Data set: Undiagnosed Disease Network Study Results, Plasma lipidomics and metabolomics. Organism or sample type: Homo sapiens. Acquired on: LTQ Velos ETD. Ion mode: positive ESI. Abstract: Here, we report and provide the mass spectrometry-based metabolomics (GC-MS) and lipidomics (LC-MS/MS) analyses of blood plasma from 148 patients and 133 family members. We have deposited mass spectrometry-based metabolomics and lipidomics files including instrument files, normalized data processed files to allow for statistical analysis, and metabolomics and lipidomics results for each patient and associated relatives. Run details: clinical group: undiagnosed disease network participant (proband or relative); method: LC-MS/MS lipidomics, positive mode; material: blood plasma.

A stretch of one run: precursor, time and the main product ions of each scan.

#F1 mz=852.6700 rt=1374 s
#m/z  INTENSITY
125.000  40
184.073  1000
185.077  198
186.078  63
669.599  24

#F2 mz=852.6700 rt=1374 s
#m/z  INTENSITY
184.008  1000
184.987  214
186.018  59
668.642  22
669.647  54
792.563  153
793.583  344
834.787  36

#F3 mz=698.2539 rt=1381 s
#m/z  INTENSITY
147.066  147
149.045  486
167.055  64
207.032  220
209.012  46
221.084  1000
225.043  655
239.095  299
281.051  422
295.103  261
299.062  288
313.114  23
341.017  24
355.070  98
369.122  105

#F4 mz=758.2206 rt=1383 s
#m/z  INTENSITY
125.000  24
147.066  169
149.045  621
167.055  79
184.073  959
198.089  26
207.032  88
221.084  526
223.064  36
225.043  261
239.095  147
266.999  65
281.051  1000
285.010  116
295.103  31
299.062  637
326.965  110
338.275  23
341.018  702
344.976  157
355.070  469
359.028  538
400.983  48
415.037  570
429.088  182
460.951  28
475.003  67
503.105  44

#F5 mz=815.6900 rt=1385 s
#m/z  INTENSITY
184.068  1000
185.045  266
186.052  93
796.853  34
797.685  274

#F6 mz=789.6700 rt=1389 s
#m/z  INTENSITY
184.032  1000
185.014  186
186.030  52
770.612  113
771.696  143

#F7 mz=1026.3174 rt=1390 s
#m/z  INTENSITY
236.984  138
310.993  30
681.036  37
755.046  80
976.267  141
977.119  1000

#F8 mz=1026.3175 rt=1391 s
#m/z  INTENSITY
163.061  38
223.063  70
237.079  1000
238.080  229
239.075  143
311.099  40

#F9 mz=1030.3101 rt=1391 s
#m/z  INTENSITY
163.060  54
207.068  27
223.064  44
224.065  27
225.042  26
237.079  1000
238.080  382
239.076  419
240.077  62
311.100  45
312.098  24
313.094  37

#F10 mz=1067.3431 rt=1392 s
#m/z  INTENSITY
764.637  25
851.966  53
917.781  23
952.635  24
955.494  182
956.548  234
1011.438  491
1012.516  1000
1050.145  49

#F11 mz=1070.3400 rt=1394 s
#m/z  INTENSITY
566.405  76
658.456  111
751.997  145
789.777  56
897.600  88
946.120  40
958.767  224
968.054  98
992.671  66
1013.558  458
1014.678  1000
1024.797  209
1031.854  167
1052.566  166
1053.294  71

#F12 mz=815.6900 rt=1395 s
#m/z  INTENSITY
183.994  1000
184.991  345
186.028  99
785.917  27
797.095  32
797.738  254
806.892  26
